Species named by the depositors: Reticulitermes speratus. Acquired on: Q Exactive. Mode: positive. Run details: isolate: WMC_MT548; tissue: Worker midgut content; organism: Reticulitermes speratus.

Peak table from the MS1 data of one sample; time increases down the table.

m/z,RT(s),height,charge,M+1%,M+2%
797.5291,2025,3.2e4,-,-,-
262.1652,2025,2.9e4,-,-,-
327.9044,2025,2.7e4,-,-,-
620.5019,2027,1.5e5,1,40,-
719.6070,2027,1.0e5,1,41,-
770.5690,2027,9.8e4,1,54,-
288.9218,2027,3.9e4,-,-,-
222.1700,2027,2.5e4,-,-,-
642.4839,2027,2.3e4,-,-,-
320.8692,2029,5.9e4,-,-,-
833.5122,2029,4.4e4,-,-,-
894.6074,2031,7.4e4,-,-,-
329.1208,2031,3.8e4,-,-,-
385.2197,2031,3.5e4,-,-,-
236.9083,2031,3.4e4,-,-,-
899.5618,2031,2.4e4,-,-,-
242.0349,2034,3.4e4,-,-,-
313.1432,2034,3.1e4,-,-,-
759.6025,2036,6.7e4,-,-,-
609.3895,2036,4.6e4,-,-,-
727.5393,2036,4.4e4,-,-,-
411.2508,2036,3.6e4,-,-,-
795.4557,2036,3.6e4,-,-,-
306.2635,2036,3.3e4,-,-,-
1522.0216,2039,1.6e5,-,-,-
474.1358,2039,1.5e5,-,-,-
870.4649,2039,1.5e5,1,39,-
901.5141,2039,1.5e5,1,58,-
403.2036,2039,1.2e5,-,-,-
679.3353,2039,1.1e5,-,-,-
390.7462,2039,1.1e5,-,-,-
855.5074,2039,1.0e5,1,54,-
1132.7800,2039,1.0e5,-,-,-
880.4187,2039,1.0e5,1,51,92
515.1792,2039,9.9e4,-,-,-
880.4912,2039,8.9e4,1,44,-
862.4871,2039,8.7e4,-,-,-
900.4471,2039,8.0e4,-,-,-
863.4484,2039,7.8e4,-,-,-
817.4001,2039,7.3e4,-,-,-
